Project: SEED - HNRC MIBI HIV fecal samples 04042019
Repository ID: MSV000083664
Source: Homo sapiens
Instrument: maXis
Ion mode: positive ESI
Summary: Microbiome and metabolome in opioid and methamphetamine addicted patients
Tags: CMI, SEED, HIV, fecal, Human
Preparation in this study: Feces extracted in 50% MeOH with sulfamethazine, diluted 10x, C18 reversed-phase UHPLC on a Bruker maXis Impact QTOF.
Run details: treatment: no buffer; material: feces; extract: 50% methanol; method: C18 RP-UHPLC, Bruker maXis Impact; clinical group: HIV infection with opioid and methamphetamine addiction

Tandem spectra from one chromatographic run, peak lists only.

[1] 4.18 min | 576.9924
     Ion m/z           RA
    576.9903          999
    133.0881          996
     89.0611          771
    481.2724          554
    525.3006          513
    437.2451          503
    569.3275          451
    177.1147          382
    349.1900          328
    393.2169          325
    376.2114          308
    156.0139          291
    574.6481          226
    574.9822          199
     87.0460          185
    305.1622          176
    187.0933          166
    526.3052          164
    261.1358          157
    570.3292          152
    575.3184          131
    144.0787          125
    155.0724          123
    359.1816          120
    482.2775          117
    438.2494          108
    137.0609          102
    180.1063          101
    259.1483           99
    111.0448           94
    113.0614           89
    131.0726           89
    260.1580           87
    287.1516           87
     99.0470           84
    562.2950           83

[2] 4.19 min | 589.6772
     Ion m/z           RA
    464.2277          999
    481.2704          925
    525.2974          917
     89.0607          905
    133.0873          878
    465.2338          765
    437.2434          695
    569.3230          674
    393.2143          564
    343.1711          535
    349.1891          492
    344.1789          484
    177.1142          401
    466.2379          360
    348.2139          301
    305.1612          278
    406.2200          276
     87.0452          221
    526.3002          217
    482.2739          207
    261.1354          187
    421.2439          186
    392.2038          150
    394.2184          134
    438.2457          133
    346.1980          130
    570.3282          122
    467.2408          116
    299.1436          114

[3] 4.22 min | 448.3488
     Ion m/z           RA
    430.3382          999
    431.3415          317
    128.0718          180
    432.3448           48
    161.1342           34
    273.2251           33
    255.2141           22
    100.0764           18
    156.1033           16
    140.1080           16
    129.0751           12

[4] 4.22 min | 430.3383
     Ion m/z           RA
    430.3381          999
    128.0718          220
    161.1341           50
    273.2241           47
    255.2145           32
    156.1035           22
    100.0766           22
    140.1081           17
    129.0748           15
    412.3294           13
    147.1184           12
    180.1042           11
    159.1178            9
    162.1391            7
    110.0620            7
    121.1018            7
    133.1031            7
    215.1804            6
    166.0892            6
    274.2282            6
    256.2202            6

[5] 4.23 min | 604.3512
     Ion m/z           RA
    602.2236          999
    133.0871          264
    525.2959          183
    569.3223          174
     89.0603          170
    481.2695          167
    177.1139          121
    437.2430          106
    393.2156           87
    315.1385           63
    526.3000           60
    349.1867           56
    305.1600           54
    482.2749           53
    570.3282           53
    180.1049           48
    261.1349           42
     87.0449           36
    144.0779           34
    438.2457           33
    217.1083           29
    134.0917           28
    175.0980           27
    155.0719           26
    137.0605           26
    166.0900           24
    299.1447           24
    419.2271           23
    111.0451           23

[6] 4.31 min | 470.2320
     Ion m/z           RA
    345.1476          999
    346.1498          200
    180.1031          132
    347.1579          124
    468.3572          102
    468.3186           83
    166.0886           76
    343.1699           73
    287.1414           60
    412.2269           56
    315.1690           52
    317.1504           45
    126.0915           40
    329.1539           40
    168.1022           39
    344.1704           39
    348.1590           39
    172.0067           37
    181.1088           32
    156.0125           30
    332.1602           29
    124.0754           28
    120.0826           25
    211.1443           23
    288.1523           23
    468.2534           22
    301.1544           22
     91.0553           22
    130.0954           22
    149.0937           21
    327.1339           20
    186.1045           20
    283.1499           19
    302.1551           19

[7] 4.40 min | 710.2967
     Ion m/z           RA
    392.2001          999
    554.2531          976
    113.0585          607
    241.1002          347
    555.2536          344
    393.2061          313
    156.0098          301
    318.0644          300
    707.3920          273
    706.8950          262
    133.0860          246
    707.1379          216
    707.6387          208
    245.1647          204
    434.2061          170
     89.0598          162
    180.1018          159
    525.2853          155
    263.1754          136
     69.0338          133
    569.3214          116
    237.1966          101
    202.1578           96
    593.3337           93
    343.1644           88
    177.1098           86
    588.2667           83
    303.1666           81
    336.0780           78
    556.2546           76
    708.3342           76
    394.1965           72
    114.0647           71
    344.1718           71
    198.0220           70
    696.1328           70

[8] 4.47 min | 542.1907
     Ion m/z           RA
    156.0088          999
    386.1796          382
    299.1708          337
    200.1402          307
    371.1390          306
    387.1849          283
    274.1025          260
    216.1343          230
     84.0793          229
    108.0426          159
    385.1737          155
    228.0984          121
    144.0778          120
    511.1935          119
    180.0995           98
    129.0665           95
    217.1383           92
    343.1664           87
     92.0487           86
    372.1441           83
    257.0976           81
    540.2722           75
    229.0995           73
    230.1135           67
    212.1025           66
    301.1511           63
    403.1829           61
    157.0119           60
    162.1103           58
    146.0956           57
    166.0834           53
    201.1432           53
    300.1266           52
    275.1057           51
    512.1885           50
     86.0944           49

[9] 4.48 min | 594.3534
     Ion m/z           RA
    344.1689          999
    343.1608          920
    425.2230          527
    470.2562          518
    156.0094          494
    345.1719          461
    466.2251          420
    371.1388          380
    386.1769          360
    133.0832          358
    180.0977          351
    592.3182          298
    202.1573          280
    468.2394          260
    274.1046          240
    471.2621          229
     89.0582          227
    102.0658          210
    299.1363          194
    177.1090          193
    467.2314          184
    469.2509          175
    301.1503          159
    387.1837          151
    124.0779          145
    407.2066          140
    108.0421          134
    503.3462          129
    403.1822          125
    542.1874          122
    245.1652          120
    259.1435          119
    166.0859          114
    426.2321          110
    146.0925          108
    168.0990          103

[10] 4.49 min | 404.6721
     Ion m/z           RA
     98.0033          999
    127.0472          549
    361.1836          282
    116.0134          226
    214.1136          223
    197.0873          217
    100.0732          188
    131.0819          160
     91.0520          154
    156.0088          120
    117.0658           91
    157.0975           91
    260.1028           90
    252.1693           81
    362.1895           81
    203.0801           77
    172.0384           69
    304.1368           64
    159.0177           63
    129.0658           58
     99.0109           53
    278.1508           52
    154.0302           51
    303.1132           48
     99.9981           46
    143.0812           42
    388.2769           36
    370.2702           33
    185.0702           33
    128.0518           32
     84.0418           30
    378.2128           29
    323.2302           27
    393.1550           27
    215.1175           27
     92.0537           27

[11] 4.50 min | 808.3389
     Ion m/z           RA
    606.2639          999
    607.2662          374
    808.3384          146
    608.2650          105
    545.2472          103
    562.2758           93
     98.0032           89
    491.2567           83
    448.2510           74
    446.2350           54
    463.2609           46
    563.2757           41
    519.1971           39
    546.2530           36
    622.2559           35
    100.0730           31
    203.0797           31
    214.1144           29
    492.2568           23
    361.1837           22
    609.2631           20
    197.0874           19
    349.1671           17
    593.3251           17
    464.2630           16
    449.2581           16
    458.1822           16
    399.1612           15
    508.2555           14
    721.2700           13
    507.2567           12
    332.1408           12
    623.2641           12
    127.0470           11
    520.1986           10

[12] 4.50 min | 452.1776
     Ion m/z           RA
    238.1173          999
    239.1199          212
    431.3265          203
    156.0078          132
    210.0859          106
    182.0905          104
    432.3291           71
    449.1891           58
    274.2194           55
    108.0428           47
    117.0673           46
    240.1229           42
    180.0975           41
    450.1873           35
    256.2083           30
    450.2850           30
    126.0895           30
    449.3351           29
    166.0829           29
    273.2137           27
    195.1140           26
    168.0983           25
    218.1494           24
    384.2885           21
    167.0830           19
    193.1003           19
    404.2770           19
     92.0462           18
     91.0512           18
    145.0982           17
    161.1282           17
    399.2346           17
    183.0963           15
    255.1997           15
    408.1840           15
    128.0679           13

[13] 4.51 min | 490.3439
     Ion m/z           RA
    488.3282          999
    273.2144          144
    465.2400          104
    447.2309          100
    133.0829           92
    166.0832           68
    161.1294           49
    180.0960           45
    483.2568           44
    274.2168           41
     89.0583           41
    177.1082           39
    470.3250           38
    411.2168           34
    135.0772           33
    429.2267           33
    301.1484           33
    412.3181           33
    147.0752           31
    146.0897           31
    255.2058           29
    448.2365           28
    466.2438           27
    393.2010           26
    144.0723           22
    302.1484           21
    453.2492           21
    471.3122           21
    472.3369           21
    431.2619           19
    428.3081           17
    417.2266           17
    445.2152           17
    117.0872           17
    199.0905           17
    162.1320           16

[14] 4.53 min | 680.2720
     Ion m/z           RA
    192.0967          999
    266.0959          889
    524.2332          778
    392.1922          726
    113.0561          534
    288.0483          487
    303.1635          434
    156.0073          379
    301.1487          315
    194.1127          313
    317.1779          299
    343.1596          296
    389.1618          277
     69.0319          231
    525.2369          230
    220.0915          210
    204.0975          203
    393.1941          199
    241.0956          187
    264.0816          180
    344.1640          177
    494.2547          175
    267.0999          170
    263.1695          158
    319.1946          151
    180.0967          144
    193.1022          142
    248.0885          130
    245.1578          124
    391.1800          124
    202.1557          121
    166.0830          117
    556.2539          114
    304.1670          106
    390.1653          102
    208.0921           99

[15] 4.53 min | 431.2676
     Ion m/z           RA
    414.3281          999
    415.3313          278
    112.0727          164
    431.2668           78
    162.1241           59
    273.2164           42
    140.1038           39
    416.3339           38
    396.3174           37
    161.1290           30
    255.2062           29
    124.1083           19
    147.1132           16
    397.3191           14
     84.0787           13
    125.1029           11
    149.0921           10

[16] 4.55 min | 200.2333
     Ion m/z           RA
    200.2333          999
    116.1408          195
    117.1437           14
    114.1249           11

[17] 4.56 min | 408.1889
     Ion m/z           RA
    156.0080          999
    125.1043          486
    390.1795          154
    234.1688          124
    157.0113          110
    108.0425          109
    241.0939          102
     84.0784           98
    325.2486           98
    371.2493           98
    213.1596           96
    146.0919           93
    120.0770           93
    353.2396           89
    408.1888           85
    136.0728           84
    176.1394           70
    174.1240           69
    199.1453           66
    140.0130           63
    129.0674           62
    162.0878           53
    147.1153           52
    218.1457           51
     98.0037           50
     92.0484           50
    112.0839           48
    200.1384           46
    391.1786           44
    134.0926           43
    180.0978           42
    217.1401           42
    157.0971           39
    235.1698           38
    326.2496           38
    131.0803           38

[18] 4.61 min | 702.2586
     Ion m/z           RA
    702.2587          999
    612.2289          145
    699.3080           63
    613.2308           56
    343.1618           42
    700.2458           24
    325.1483           24
    546.2170           23
    591.3109           23
    700.3149           22
    341.1801           22
    339.1605           20
    303.1655           17
    180.0977           15
    133.0817           14
    614.2321           14
    323.1315           12
    615.2999           12
    641.3191           12
    313.1492           11
    466.2248           11
    289.1165           10
    547.2167           10
    456.1888           10
    572.2045            9
    593.3221            9
    639.3061            8
    684.2410            8
    698.3081            8
     89.0572            7
    615.2314            7
    700.3831            7
    301.1486            6
     87.0422            6
    315.1575            6
    490.2285            6

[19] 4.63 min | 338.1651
     Ion m/z           RA
    151.0836          999
     98.0037          930
    116.0143          660
    139.0841          543
    100.0733          304
    196.1033          294
    131.0836          159
    117.0676          150
     94.0647          116
     91.0520          110
    180.0979          108
     99.0072          105
    252.1708          104
    125.0710           92
    179.0787           90
    166.0838           89
    168.0989           88
    160.1093           86
    112.0611           82
    298.1531           76
    266.1444           73
    120.0775           71
    227.1500           63
    140.0823           63
    169.0938           60
    178.0947           60
    153.1005           58
    295.1290           56
     99.9991           55
    143.0841           47
    110.0665           46
    152.0893           44
    159.0190           44
    161.0931           44
    192.0966           43
    250.1523           43

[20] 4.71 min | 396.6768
     Ion m/z           RA
     98.0038          999
    127.0477          632
    214.1155          313
    116.0142          305
    361.1865          300
    156.0451          251
    197.0890          209
    304.1377          181
    131.0829          178
     91.0526          147
    260.1021          144
    117.0679          126
    187.0868          123
    100.0737          121
    252.1705           95
    159.0196           91
    303.1125           85
    362.1895           71
    393.1587           70
    169.0765           65
    157.0981           64
    138.0354           55
     99.0102           54
    143.0824           54
    100.0001           46
    128.0516           43
    129.0668           39
    215.1177           37
    332.1414           35
    140.0500           35
    278.1493           34
    378.2126           31
    394.1618           28
    250.1552           27
    160.1084           26
    349.1680           23

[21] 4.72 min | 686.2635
     Ion m/z           RA
    686.2646          999
    596.2334           38
    530.2253           28
    683.2525           24
    266.0968           22
    597.2372           19
    683.7524           14
    180.0981           13
    595.3663           12
    556.1998           12
    208.0929           12
    194.1154           12
    390.2957           11
    268.1125           10
    204.0987            8
    328.1143            8
    440.1950            8
    371.1542            8
    531.2296            8
    638.7363            8
    557.2050            7
    684.2455            7
    684.7559            7
    606.2655            7
    618.2251            7
    113.0582            7
    684.4488            6
    166.0841            6
    344.1696            6
    684.3853            6
    232.0945            6
    596.3687            5
    343.1590            5
    222.1046            5
    683.3763            5

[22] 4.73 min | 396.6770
     Ion m/z           RA
     98.0040          999
    127.0476          649
    116.0141          355
    214.1150          251
    361.1858          215
    131.0830          179
    197.0886          170
     91.0523          161
    100.0737          137
    117.0676          127
    304.1370          115
    156.0452          109
    159.0194           97
    260.1019           96
    187.0871           90
    303.1110           88
    157.0981           76
     99.0136           74
    252.1709           72
    138.0343           68
    393.1596           64
    169.0762           57
    143.0831           51
    129.0676           50
    362.1893           50
     99.9998           45
    128.0508           44
    140.0490           42
    278.1489           38
    215.1182           35
    332.1426           30
     84.0430           26
    120.0791           23
    160.1090           23
    378.2126           22
    198.0920           22

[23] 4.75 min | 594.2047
     Ion m/z           RA
    263.1714          999
    423.2073          569
    172.0029          323
    202.1561          199
    264.1744          163
    424.2097          149
    245.1611          129
    261.1555          114
    343.1606           93
    129.0670           88
    124.0376           88
    344.1672           78
    146.0941           74
    161.0413           64
    281.1827           53
    115.0365           53
    405.1967           49
    108.0419           47
     86.0944           46
    594.2028           45
    345.1751           42
    100.1100           41
    246.1645           39
    470.2569           36
    434.1670           35
    208.0926           35
    134.0946           34
    257.0919           33
    203.1589           31
    350.1183           30
    173.0059           29
    120.0785           28
    146.0570           25
    207.1085           25
    237.1909           25
    262.1599           25

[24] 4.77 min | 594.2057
     Ion m/z           RA
    344.1685          999
    343.1610          666
    263.1729          460
    345.1729          380
    180.0987          257
    470.2578          249
    468.2431          229
    469.2506          217
    423.2074          209
    202.1571          121
    466.2271          102
    172.0040           93
    467.2279           85
    591.3099           82
    301.1512           78
    264.1745           63
    424.2068           62
    245.1607           56
    346.1767           51
    471.2644           51
     86.0940           48
    261.1552           48
    146.0935           46
    592.3145           41
    108.0406           41
    129.0683           37
    156.0087           37
    172.0949           33
    281.1860           33
    257.1630           33
    124.0376           33
    184.0033           28
    299.1325           28
    325.1530           25
    200.1421           24
    161.0412           24

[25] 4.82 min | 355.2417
     Ion m/z           RA
    355.2406          999
    145.1001          122
    225.1588          115
    227.1400          102
    353.2485           78
    183.1135           74
    245.1501           72
    297.1831           71
    235.1427           68
    169.1004           66
    157.0979           64
    209.1303           58
    199.1491           55
    228.1442           48
    317.2211           48
    253.1538           47
    143.0845           47
    155.0832           45
    254.1635           45
    239.1748           44
    341.2453           44
    335.2313           42
    180.0990           41
    166.0874           41
    197.1284           41
    126.0892           40
    246.1435           39
    185.1291           36
    285.1602           35
    236.1459           31
    299.1275           30
    319.2405           30
     97.0635           29
    170.1033           29
    271.1579           28
     91.0519           27

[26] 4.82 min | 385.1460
     Ion m/z           RA
    337.1069          999
    383.1479          414
    339.1042          386
    267.0772          362
    259.1323          309
    294.1006          220
    338.1093          210
    281.0928          197
    385.1449          178
    282.0999          171
    140.0505          167
    269.0747          121
    280.0836          101
    348.2856           98
    266.0697           94
    279.0764           91
    268.0793           87
    260.1354           83
    258.1243           81
    296.0986           81
    340.1074           77
    283.0910           74
    171.0938           54
    292.0862           54
    365.3143           46
    284.0962           45
    302.1378           45
    295.1034           41
    339.1587           39
    322.0824           36
    127.0492           33
    229.0627           29
    270.0763           29
    335.2331           29
    253.0618           28
    131.0831           28

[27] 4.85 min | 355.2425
     Ion m/z           RA
    355.2419          999
    324.2849          126
    145.1003          106
    157.0975           99
    285.1741           80
    108.0857           74
    235.1466           71
    185.1319           68
    124.0709           61
    253.1571           61
    143.0823           53
    345.1756           53
    353.2549           52
     91.0512           52
    107.0852           51
    311.1756           51

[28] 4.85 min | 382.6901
     Ion m/z           RA
    140.0509          999
    127.0480          865
     98.0039          779
    117.0681          398
    131.0843          365
    337.1084          361
     91.0530          360
    361.1899          276
    214.1149          262
    100.0742          232
    197.0897          194
    126.0902          182
    116.0152          169
    157.1327          167
    171.0947          159
    157.0996          156
    252.1705          138
    259.1317          126
    303.1127          122
    304.1417          118
    282.0982          108
    339.1046          104
    159.0210          103
    129.0668          102
    267.0764           99
    138.0359           92
    141.0547           91
    278.1520           84
    260.1041           81
     99.0175           79
    281.0910           75
    151.0844           73
    101.0703           58
    181.0996           57
    294.1009           56
    139.1210           55

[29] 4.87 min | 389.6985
     Ion m/z           RA
    140.0513          999
    171.0928          280
    127.0484          198
    214.1166          127
    361.1864          116
    100.0744          111
     91.0522          102
    197.0889          101
    131.0840          101
    117.0680           76
    157.0993           59
    129.0690           56
    141.0549           53
    172.0963           45
    142.0469           39
    252.1717           36
    143.0839           32
    132.0871           31
    100.0394           30
    288.1722           24
    128.0565           24
    358.2114           23
    278.1501           22
     99.0157           22
    362.1882           21
    120.0789           19
    105.0691           19
    119.0823           19
    138.0349           18
    143.0454           17
    253.1797           17
    228.1328           16
    158.0956           16
    353.2444           15
     98.0053           15
    148.0724           14

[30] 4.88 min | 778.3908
     Ion m/z           RA
    590.2929          999
    591.2963          399
    608.3024          324
    133.0834          199
    448.2551          114
    609.3051          113
    177.1098          112
     89.0579           99
    778.3897           91
    592.2975           86
    124.0788           78
    102.0657           59
    776.4379           53
    606.2662           51
    503.2251           51
    100.0746           39
    155.0967           38
    144.0745           38
    607.2736           38
     87.0428           32
     80.0540           31
    146.0922           30
    131.0680           28
    221.1370           28
    166.0873           27
    491.2601           27
    776.1832           26
    214.1151           26
    776.3654           25
    449.2585           25
    610.3085           24
    593.3231           24
    776.6878           24
    760.3930           23
    509.2735           23
    171.0920           22

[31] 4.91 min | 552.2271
     Ion m/z           RA
    133.0845          999
    413.2340          920
    395.2227          814
    511.1986          803
    177.1105          619
     89.0587          598
    529.2125          596
    493.1906          537
    144.0753          522
    166.0879          401
    431.2459          356
    124.0790          295
    146.0923          256
    102.0659          250
    512.2056          245
    221.1372          214
    188.1018          212
    396.2260          193
    414.2369          180
    210.1134          170
    530.2086          162
    449.2527          152
    525.2820          121
    174.0707          121
    196.0845          113
    168.1040          111
    137.0599          111
    513.2013          104
     80.0537          102
    494.1939          100
    432.2478           97
    277.0907           95
    199.0922           94
    481.2653           93
    130.0838           91
    437.2361           91

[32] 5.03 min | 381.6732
     Ion m/z           RA
     98.0038          999
    127.0478          653
    116.0139          406
    140.0509          326
    214.1153          227
    361.1880          227
     91.0531          202
    100.0738          167
    131.0827          164
    117.0673          142
    252.1720          117
    197.0906          114
    126.0349          108
    159.0205           98
    129.0669           85
    304.1365           75
    143.0829           75
    303.1129           70
    346.2700           68
    157.0999           67
     99.0136           64
    260.1017           58
     70.9928           56
    157.0775           52
    128.0516           51
    250.1577           43
    278.1484           38
    160.1079           37
    253.1729           36
    378.2120           36
    100.0013           35
    362.1924           35
    118.0708           33
    353.1634           28
    363.2947           28
    164.0733           27

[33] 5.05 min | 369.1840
     Ion m/z           RA
    140.0505          999
    171.0926          399
    127.0481          261
     91.0522          146
    100.0730          132
    117.0679          125
    214.1154          118
    157.0983          104
    278.1541           88
    138.0336           82
    141.0538           81
    131.0816           77
    361.1851           61
    129.0686           55
    197.0884           49
    142.0459           49
    146.0582           49
    172.0969           45
    143.0831           45
    145.0977           43
    362.1905           41
    206.0479           35
     99.0167           33
    135.1168           33
    119.0850           31
     70.9913           30
    173.0905           30
    158.0990           29
    195.1160           29
    102.0762           28
    252.1712           28
    121.0950           27
    185.0872           26
    263.1705           26

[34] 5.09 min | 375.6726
     Ion m/z           RA
    140.0505          999
     98.0041          733
    171.0922          338
    127.0480          290
    116.0143          181
     91.0526          145
    131.0837          131
    252.1709          126
    117.0676          123
    141.0530           97
    145.0952           88
    143.0812           76
    361.1868           75
    125.0692           56
    159.0199           54
    157.0983           52
    303.1127           51
    120.0790           50
    153.0633           46
    188.0999           44
    129.0677           43
    332.1422           43
    142.0465           40
     99.0110           39
    260.1028           33
    172.0948           31
    153.0471           29
    250.1553           28
    100.0000           27
    170.0895           26
     70.9939           26
    188.0503           26
    253.1755           25
    128.0526           24
    278.1501           22
    160.1091           22

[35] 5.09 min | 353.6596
     Ion m/z           RA
    140.0506          999
     98.0040          699
    171.0919          309
    252.1699          224
    138.0348          174
    127.0476          126
    131.0830          121
     91.0527          120
    117.0679          105
    120.0792           80
    141.0526           75
     99.0070           69
    129.0664           63
    142.0461           59
    144.0746           50
     99.0530           37
    157.0977           35
    169.0753           34
    253.1740           33
    159.0179           33
    116.0126           32
    211.1421           31
    126.0627           31
    107.0835           30
    160.1091           28
    133.0997           27
    303.1053           26
    351.2498           25
    132.0822           25
    143.0817           25
     70.9944           22
    156.0794           21
    187.1423           21
    119.0791           20
    197.0691           20
    175.1495           20

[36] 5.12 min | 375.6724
     Ion m/z           RA
    140.0506          999
    355.2593          858
     98.0039          851
    145.0980          499
    213.1605          444
    147.1147          417
    119.0832          415
    133.0978          341
    211.1437          336
    127.0470          323
    156.0087          318
    171.0935          316
    247.1663          314
    107.0831          299
    131.0828          263
    159.1140          257
    261.1801          247
    105.0664          243
     91.0522          230
    185.1298          210
    356.2610          205
    187.1424          193
    117.0685          177
    157.0951          173
    199.1444          173
    116.0156          167
    373.2753          159
    229.1549          158
    173.1281          143
    202.1585          143
    161.1307          142
    129.0671          137
    138.0352          131
    135.1149          129
    201.1621          118
    109.0988          115

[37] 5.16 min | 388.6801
     Ion m/z           RA
     98.0043          999
    127.0480          743
    140.0504          616
    116.0143          448
    156.0086          436
    214.1154          319
    361.1866          222
    197.0899          216
    131.0834          211
    171.0921          210
     91.0526          186
    117.0673          152
    100.0740          150
    304.1374          149
    159.0195          141
    303.1124          138
    108.0424          113
    260.1030          109
    157.0980          101
     99.0131          100
    129.0671           97
    143.0837           79
    120.0783           73
    128.0526           59
    362.1911           57
    252.1718           57
    278.1517           49
    141.0536           46
    332.1449           46
     99.9993           43
     92.0497           43
    250.1570           38
    355.2592           36
     88.0751           33
    215.1186           33
    146.0942           31

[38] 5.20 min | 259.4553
     Ion m/z           RA
    140.0505          999
    116.0144          582
     98.0041          335
     91.0527          242
    127.0479          191
    159.0197          154
    171.0925          128
    117.0677           97
    129.0675           93
    100.0737           81
    141.0546           79
    131.0829           71
     99.0140           71
     70.9939           68
    142.0460           45
     86.0042           36
    128.0559           36
    101.0696           35
    117.0168           31
    157.0986           31
    163.0604           30
    143.0822           29
     92.0554           25
    118.0107           24
    120.0786           24
    115.0525           21
    252.1715           21
     84.0427           19
    119.0704           19
    214.1148           18
    113.0694           16
    188.0508           15
    160.0206           15
     88.0745           15
    160.1099           14
    250.1556           14

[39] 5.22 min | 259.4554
     Ion m/z           RA
    140.0504          999
    116.0145          537
     98.0042          307
     91.0527          238
    127.0478          175
    159.0195          173
    171.0919          126
    129.0673           96
    100.0739           90
    117.0683           85
    131.0832           77
    141.0542           75
     99.0140           68
     70.9938           66
    128.0583           43
    142.0470           35
    157.0991           34
    163.0608           33
    143.0834           31
    117.0180           30
    101.0699           30
    118.0109           28
    252.1723           25
    119.0703           24
     86.0043           23
    115.0516           23
     92.0562           22
    250.1551           21
    113.0693           18
     99.9999           17
     84.0433           16
    130.0704           16
    160.1090           15
    197.0890           14
    118.0673           14
    120.0791           13

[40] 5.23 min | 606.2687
     Ion m/z           RA
     98.0040          999
    606.2664          577
    448.2528          501
    545.2460          370
    446.2414          368
    546.2560          261
    468.2104          240
    180.1006          226
    156.0079          216
    361.1874          216
    299.1368          199
    127.0494          189
    491.2587          188
    214.1162          166
    332.1348          140
    304.1393          134
    562.2831          133
    171.0934          128
    464.2105          127
    449.2546          126
    197.0878          112
    458.1841          102
    509.2689          101
    100.0737           99
    589.2903           99
    547.2496           98
    362.1891           94
    447.2449           90
     91.0525           86
    463.2657           84
    311.1105           83
    113.0572           82
    100.0019           72
    563.2748           72
    114.0896           71
    301.1477           68
